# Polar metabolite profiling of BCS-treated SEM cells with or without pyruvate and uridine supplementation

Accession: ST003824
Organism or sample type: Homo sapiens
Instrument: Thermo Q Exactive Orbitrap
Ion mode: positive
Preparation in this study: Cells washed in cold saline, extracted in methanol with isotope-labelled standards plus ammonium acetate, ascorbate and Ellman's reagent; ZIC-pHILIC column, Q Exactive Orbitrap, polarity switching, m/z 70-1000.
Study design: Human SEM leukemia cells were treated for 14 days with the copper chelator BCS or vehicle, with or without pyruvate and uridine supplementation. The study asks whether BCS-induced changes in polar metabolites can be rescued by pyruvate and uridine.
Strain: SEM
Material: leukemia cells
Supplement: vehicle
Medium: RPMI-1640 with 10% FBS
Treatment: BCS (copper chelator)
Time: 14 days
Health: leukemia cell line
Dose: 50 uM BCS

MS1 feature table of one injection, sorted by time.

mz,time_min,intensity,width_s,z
367.002,10.05,7.3e4,18,-
156.101,10.05,5.4e4,42,-
388.996,10.05,5.1e4,7,-
141.091,10.05,4.8e4,13,-
250.998,10.08,2.6e5,12,-
491.088,10.08,1.4e5,12,-
716.150,10.08,1.3e5,13,-
203.175,10.08,6.7e4,96,-
680.471,10.08,5.6e4,99,-
320.072,10.08,5.2e4,7,-
177.112,10.08,5.0e4,26,-
308.089,10.08,4.7e4,29,-
448.045,10.10,1.6e5,13,-
218.078,10.10,1.4e5,10,-
932.092,10.10,1.2e5,9,-
166.063,10.10,1.2e5,12,-
269.210,10.10,8.2e4,38,-
460.202,10.10,7.5e4,55,-
222.112,10.10,7.0e4,68,-
172.071,10.10,6.4e4,18,-
415.078,10.10,6.2e4,10,-
164.055,10.10,5.9e4,13,-
214.070,10.10,5.7e4,15,-
216.984,10.10,5.4e4,7,-
120.044,10.10,5.0e4,9,-
209.076,10.10,4.9e4,32,-
213.112,10.10,4.0e4,12,-
459.068,10.13,3.3e5,18,-
280.101,10.13,1.2e5,19,-
178.070,10.13,1.0e5,12,-
156.029,10.13,9.9e4,16,-
112.039,10.13,8.1e4,39,-
622.026,10.13,7.6e4,7,-
256.175,10.13,7.1e4,312,-
436.339,10.13,6.8e4,36,-
167.068,10.13,5.7e4,12,-
293.195,10.13,5.3e4,163,-
72.044,10.13,5.0e4,23,-
200.037,10.13,4.9e4,30,-
181.083,10.13,4.7e4,7,-
